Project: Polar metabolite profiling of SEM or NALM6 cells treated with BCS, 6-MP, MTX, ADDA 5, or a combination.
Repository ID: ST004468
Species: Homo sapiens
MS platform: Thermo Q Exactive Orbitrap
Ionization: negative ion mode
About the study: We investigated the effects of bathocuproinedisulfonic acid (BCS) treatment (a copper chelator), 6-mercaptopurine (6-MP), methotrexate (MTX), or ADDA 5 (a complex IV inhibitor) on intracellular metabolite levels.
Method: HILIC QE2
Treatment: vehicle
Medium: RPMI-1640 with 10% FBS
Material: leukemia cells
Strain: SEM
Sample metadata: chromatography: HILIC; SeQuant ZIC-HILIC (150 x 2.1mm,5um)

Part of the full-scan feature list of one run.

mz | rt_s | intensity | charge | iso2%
149.010 | 700 | 7.2e5 | - | -
336.010 | 700 | 4.7e5 | - | -
402.011 | 700 | 2.7e5 | - | -
261.966 | 700 | 1.4e5 | - | -
332.044 | 700 | 1.4e5 | - | -
254.980 | 701 | 2.8e5 | - | -
488.051 | 702 | 3.4e5 | - | -
517.997 | 702 | 2.0e5 | - | -
188.021 | 703 | 6.0e5 | - | -
359.074 | 703 | 3.6e5 | 1 | -
293.050 | 703 | 2.7e5 | - | -
257.981 | 704 | 1.2e6 | 1 | 20
99.009 | 704 | 5.0e5 | - | -
185.113 | 704 | 2.4e5 | - | -
335.043 | 704 | 2.2e5 | 1 | -
135.073 | 704 | 2.1e5 | - | -
602.987 | 704 | 1.5e5 | - | -
265.057 | 704 | 1.5e5 | - | -
96.960 | 706 | 1.1e6 | - | -
126.021 | 706 | 1.9e5 | - | -
343.031 | 706 | 1.7e5 | - | -
333.047 | 707 | 1.4e5 | - | -
100.988 | 707 | 1.3e6 | - | -
337.022 | 707 | 4.7e5 | - | -
285.025 | 707 | 2.3e5 | - | -
179.021 | 707 | 2.1e5 | - | -
450.089 | 707 | 1.6e5 | - | -
424.042 | 708 | 1.9e6 | - | -
439.035 | 708 | 4.2e5 | 1 | -
440.998 | 708 | 3.3e5 | 1 | -
578.960 | 709 | 7.7e5 | - | -
409.044 | 709 | 5.3e5 | - | -
348.058 | 709 | 3.6e5 | - | -
417.053 | 709 | 2.2e5 | - | -
323.060 | 709 | 1.5e5 | - | -
266.088 | 709 | 1.3e5 | - | -
313.004 | 710 | 7.5e5 | 1 | -
406.044 | 710 | 7.2e5 | 1 | -
381.049 | 710 | 2.1e5 | 1 | -
353.054 | 710 | 2.0e5 | - | -
405.048 | 710 | 1.6e5 | - | -
424.055 | 710 | 1.1e6 | 1 | -
267.036 | 710 | 1.0e6 | 1 | 3
409.099 | 710 | 1.0e6 | 1 | 4
165.048 | 710 | 4.2e5 | - | -
423.058 | 710 | 3.2e5 | - | -
365.036 | 710 | 3.0e5 | 1 | -
367.050 | 710 | 2.8e5 | 1 | -
165.098 | 710 | 2.8e5 | - | -
397.062 | 710 | 2.1e5 | - | -
140.982 | 710 | 1.4e5 | - | -
114.021 | 710 | 1.3e5 | - | -
381.079 | 711 | 2.0e5 | - | -
100.988 | 712 | 2.0e6 | - | -
87.009 | 712 | 2.0e6 | - | -
279.036 | 712 | 2.9e5 | - | -
193.036 | 712 | 2.2e5 | - | -
148.035 | 712 | 2.2e5 | - | -
579.964 | 712 | 2.1e5 | - | -
284.990 | 712 | 1.8e5 | - | -
737.998 | 712 | 1.8e5 | - | -
408.047 | 712 | 1.7e5 | - | -
397.044 | 712 | 1.6e5 | - | -
673.074 | 712 | 1.4e5 | 1 | -
572.123 | 712 | 1.3e5 | 1 | -
441.050 | 713 | 1.1e6 | 1 | 3
328.980 | 713 | 1.8e5 | - | -
362.085 | 713 | 9.5e5 | 1 | -
443.014 | 713 | 7.3e5 | 1 | 5
312.008 | 713 | 2.5e5 | - | -
383.064 | 713 | 2.4e5 | 1 | -
485.060 | 713 | 1.5e5 | - | -
379.089 | 713 | 1.5e5 | - | -
345.058 | 713 | 1.5e5 | - | -
460.052 | 713 | 1.3e5 | - | -
651.077 | 715 | 1.7e5 | 1 | 21
439.022 | 715 | 1.6e5 | - | -
304.996 | 716 | 1.5e6 | 1 | 16
242.031 | 716 | 6.9e5 | 1 | -
99.009 | 716 | 5.3e5 | - | -
304.000 | 716 | 4.1e5 | - | -
235.027 | 716 | 3.6e5 | - | -
546.987 | 716 | 1.6e5 | - | -
173.027 | 716 | 1.6e5 | - | -
539.003 | 716 | 1.5e5 | - | -
531.033 | 716 | 1.5e5 | 1 | -
278.981 | 716 | 1.4e5 | - | -
441.035 | 716 | 1.4e5 | 1 | -
324.057 | 716 | 1.3e5 | - | -
340.982 | 717 | 3.9e5 | 1 | -
306.015 | 718 | 2.2e6 | - | -
336.057 | 718 | 8.1e5 | 1 | -
201.053 | 718 | 7.0e5 | 1 | -
418.960 | 718 | 5.0e5 | 1 | -
305.063 | 718 | 4.6e5 | 1 | -
233.011 | 718 | 4.5e5 | - | -
617.155 | 718 | 3.5e5 | 1 | 11
161.028 | 718 | 1.9e5 | - | -
191.038 | 718 | 1.8e5 | - | -
152.037 | 718 | 1.3e5 | - | -
